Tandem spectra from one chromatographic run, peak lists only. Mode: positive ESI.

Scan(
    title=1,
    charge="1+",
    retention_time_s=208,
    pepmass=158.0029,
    ions=[(55.935, 25), (74.938, 5), (78.997, 21), (90.948, 6), (97.008, 28), (106.992, 100), (107.951, 5), (115.964, 12), (117.960, 7), (125.003, 89), (128.951, 31), (135.945, 14), (146.961, 8), (153.956, 5)]
)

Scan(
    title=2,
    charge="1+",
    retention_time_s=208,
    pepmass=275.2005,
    ions=[(55.055, 26), (67.055, 30), (81.070, 42), (91.055, 42), (93.070, 33), (95.086, 32), (105.070, 88), (107.086, 31), (119.086, 78), (131.086, 30), (133.101, 78), (147.117, 100), (159.116, 27), (275.200, 100)]
)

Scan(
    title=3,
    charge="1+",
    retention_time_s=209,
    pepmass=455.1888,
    ions=[(64.482, 12), (96.768, 1), (97.642, 1), (129.066, 1), (138.789, 1), (223.881, 1), (455.188, 100)]
)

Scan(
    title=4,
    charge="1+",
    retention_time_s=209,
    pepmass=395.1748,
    ions=[(98.097, 100), (140.118, 10), (182.154, 16), (311.117, 51)]
)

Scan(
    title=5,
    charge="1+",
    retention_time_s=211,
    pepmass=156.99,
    ions=[(53.940, 5), (74.938, 16), (78.997, 16), (92.948, 5), (97.008, 29), (106.992, 100), (115.964, 54), (125.002, 100), (126.955, 6), (133.975, 8)]
)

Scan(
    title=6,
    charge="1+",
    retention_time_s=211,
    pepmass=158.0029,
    ions=[(55.935, 25), (78.997, 20), (88.969, 5), (90.948, 5), (97.008, 27), (106.992, 100), (107.951, 5), (115.964, 12), (117.960, 7), (125.002, 88), (128.951, 31), (135.945, 16), (146.961, 8), (153.956, 5)]
)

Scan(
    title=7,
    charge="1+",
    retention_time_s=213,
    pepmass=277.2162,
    ions=[(67.055, 66), (71.086, 31), (79.055, 47), (81.070, 71), (93.070, 100), (95.086, 68), (105.070, 30), (107.086, 69), (119.085, 31), (121.101, 51), (133.101, 31), (135.117, 39), (147.117, 34), (277.216, 56)]
)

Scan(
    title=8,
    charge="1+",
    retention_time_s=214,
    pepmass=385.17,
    ions=[(201.037, 18), (211.042, 8), (227.036, 19), (229.052, 61), (237.058, 16), (241.052, 15), (243.031, 13), (245.047, 83), (255.066, 14), (257.084, 14), (265.052, 13), (267.067, 100), (285.079, 44), (349.146, 30)]
)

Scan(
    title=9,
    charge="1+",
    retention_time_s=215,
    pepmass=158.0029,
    ions=[(55.935, 24), (74.938, 5), (78.998, 18), (90.948, 5), (97.008, 26), (106.992, 100), (107.951, 5), (115.964, 12), (117.960, 8), (125.003, 86), (128.951, 31), (135.945, 15), (146.961, 8), (153.956, 4)]
)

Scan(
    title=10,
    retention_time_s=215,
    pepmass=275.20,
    ions=[(67.055, 33), (79.055, 30), (81.070, 52), (91.055, 49), (93.070, 32), (95.086, 31), (105.070, 81), (107.086, 37), (119.086, 71), (121.102, 28), (133.101, 100), (145.101, 32), (147.117, 62), (275.200, 90)]
)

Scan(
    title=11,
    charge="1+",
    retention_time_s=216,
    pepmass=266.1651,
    ions=[(69.070, 26), (197.095, 29), (198.102, 100), (199.106, 7)]
)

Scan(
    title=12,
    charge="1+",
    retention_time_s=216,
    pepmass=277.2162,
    ions=[(67.055, 57), (69.070, 34), (79.055, 53), (81.070, 57), (83.086, 31), (93.070, 100), (95.086, 47), (107.086, 74), (119.086, 33), (121.101, 47), (135.117, 58), (147.117, 29), (149.133, 36), (277.216, 70)]
)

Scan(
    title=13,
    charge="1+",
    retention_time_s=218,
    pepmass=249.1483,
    ions=[(95.086, 10), (107.086, 24), (111.044, 13), (121.101, 24), (123.044, 21), (137.060, 100), (147.117, 8), (151.075, 73), (185.132, 11), (189.091, 38), (203.938, 8), (205.122, 9), (231.138, 68), (249.148, 69)]
)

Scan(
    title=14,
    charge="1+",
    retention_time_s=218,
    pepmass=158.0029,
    ions=[(55.935, 24), (74.938, 5), (78.997, 19), (90.948, 5), (97.008, 28), (106.992, 100), (107.951, 5), (115.964, 12), (117.960, 7), (125.003, 92), (128.951, 30), (135.945, 15), (146.961, 8), (153.956, 5)]
)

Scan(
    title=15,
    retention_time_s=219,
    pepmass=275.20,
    ions=[(55.055, 22), (67.055, 29), (69.070, 25), (81.070, 40), (91.055, 43), (93.070, 29), (95.086, 31), (105.070, 66), (107.086, 30), (119.086, 68), (133.101, 100), (145.101, 29), (147.117, 50), (275.200, 82)]
)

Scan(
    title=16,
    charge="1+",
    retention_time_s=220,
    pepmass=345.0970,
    ions=[(242.057, 5), (257.044, 6), (270.052, 18), (298.047, 8), (313.070, 100), (314.074, 11)]
)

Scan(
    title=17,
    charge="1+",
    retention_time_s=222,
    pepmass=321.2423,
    ions=[(64.986, 49), (69.070, 66), (81.070, 76), (93.070, 43), (95.086, 72), (107.086, 94), (109.101, 81), (119.086, 50), (121.101, 75), (123.117, 50), (135.117, 61), (147.117, 39), (163.112, 100), (254.186, 50)]
)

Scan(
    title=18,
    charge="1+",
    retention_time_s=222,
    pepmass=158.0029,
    ions=[(55.935, 22), (74.938, 5), (78.998, 20), (90.948, 5), (97.008, 24), (106.992, 100), (107.951, 4), (115.964, 14), (117.960, 9), (125.003, 78), (128.951, 27), (135.945, 13), (146.961, 7), (153.956, 4)]
)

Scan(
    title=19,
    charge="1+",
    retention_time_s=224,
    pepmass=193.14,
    ions=[(72.045, 4), (100.076, 8), (119.049, 100), (120.053, 16), (193.142, 11)]
)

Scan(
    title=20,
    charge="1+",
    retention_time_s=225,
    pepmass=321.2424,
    ions=[(69.070, 88), (81.070, 48), (85.065, 36), (93.070, 24), (95.086, 100), (97.065, 24), (107.086, 32), (109.101, 47), (119.086, 26), (121.101, 34), (123.117, 23), (133.101, 30), (135.117, 28), (149.132, 23)]
)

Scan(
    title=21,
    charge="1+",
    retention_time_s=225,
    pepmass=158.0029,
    ions=[(55.935, 22), (74.938, 5), (78.998, 20), (90.948, 5), (97.008, 27), (106.992, 100), (107.951, 5), (115.964, 13), (117.960, 8), (125.003, 85), (128.951, 28), (135.945, 13), (146.961, 7)]
)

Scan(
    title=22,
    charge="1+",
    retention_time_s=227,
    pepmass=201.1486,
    ions=[(57.034, 27), (57.071, 100), (67.055, 8), (89.060, 13), (103.076, 6), (109.101, 11), (127.112, 19), (145.122, 10), (201.149, 12)]
)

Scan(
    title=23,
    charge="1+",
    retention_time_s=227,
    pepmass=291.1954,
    ions=[(57.034, 32), (67.055, 39), (81.070, 62), (93.070, 43), (105.070, 37), (107.086, 36), (109.065, 44), (119.086, 35), (131.086, 36), (135.081, 73), (151.075, 100), (189.127, 45), (207.138, 64), (291.195, 35)]
)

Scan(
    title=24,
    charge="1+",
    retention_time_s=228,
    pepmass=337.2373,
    ions=[(81.070, 21), (93.070, 16), (95.086, 28), (107.086, 33), (109.101, 24), (121.101, 31), (123.117, 16), (133.101, 18), (135.080, 100), (135.117, 28), (147.117, 33), (149.096, 19), (161.132, 20), (337.237, 35)]
)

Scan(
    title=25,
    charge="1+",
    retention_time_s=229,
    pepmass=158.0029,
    ions=[(55.935, 23), (74.938, 6), (78.997, 19), (90.948, 6), (97.008, 27), (106.992, 100), (107.951, 4), (115.964, 14), (117.960, 9), (125.003, 90), (128.951, 29), (135.945, 14), (146.961, 7), (153.956, 4)]
)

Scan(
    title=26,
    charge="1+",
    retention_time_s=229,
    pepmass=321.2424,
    ions=[(69.070, 73), (81.070, 70), (83.086, 45), (85.065, 39), (95.086, 100), (105.070, 37), (107.086, 54), (109.101, 81), (119.086, 38), (121.101, 54), (123.117, 61), (133.101, 44), (135.116, 42), (147.117, 42)]
)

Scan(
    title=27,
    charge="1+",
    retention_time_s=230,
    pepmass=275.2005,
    ions=[(81.070, 35), (91.055, 39), (93.070, 25), (95.086, 26), (105.070, 75), (107.086, 30), (119.086, 70), (121.101, 21), (133.101, 100), (145.101, 30), (147.117, 67), (159.044, 36), (159.117, 25), (275.200, 78)]
)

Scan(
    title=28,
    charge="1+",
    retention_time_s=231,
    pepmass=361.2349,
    ions=[(58.053, 2), (71.914, 2), (81.070, 2), (86.050, 2), (109.101, 2), (121.101, 2), (143.069, 3), (146.079, 2), (317.887, 2), (361.234, 100)]
)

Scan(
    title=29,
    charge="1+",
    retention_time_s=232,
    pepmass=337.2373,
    ions=[(81.070, 21), (95.086, 27), (107.086, 34), (109.101, 22), (119.086, 21), (121.101, 33), (133.101, 17), (135.080, 100), (135.117, 31), (147.117, 29), (149.096, 23), (149.132, 17), (153.091, 18), (337.238, 34)]
)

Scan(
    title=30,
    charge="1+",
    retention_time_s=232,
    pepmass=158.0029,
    ions=[(55.935, 20), (74.938, 5), (78.998, 20), (90.948, 4), (97.008, 23), (102.092, 14), (106.992, 100), (107.951, 4), (115.964, 14), (117.960, 8), (125.003, 81), (128.951, 28), (135.945, 14), (146.961, 5)]
)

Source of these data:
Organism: Euphorbiaceae
Acquired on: Q-Exactive Plus
Preparation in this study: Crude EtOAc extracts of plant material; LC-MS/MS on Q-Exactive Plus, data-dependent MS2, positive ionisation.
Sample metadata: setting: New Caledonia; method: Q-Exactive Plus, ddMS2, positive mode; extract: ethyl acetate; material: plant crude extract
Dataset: New Caledonian Euphorbiaceae part2
MassIVE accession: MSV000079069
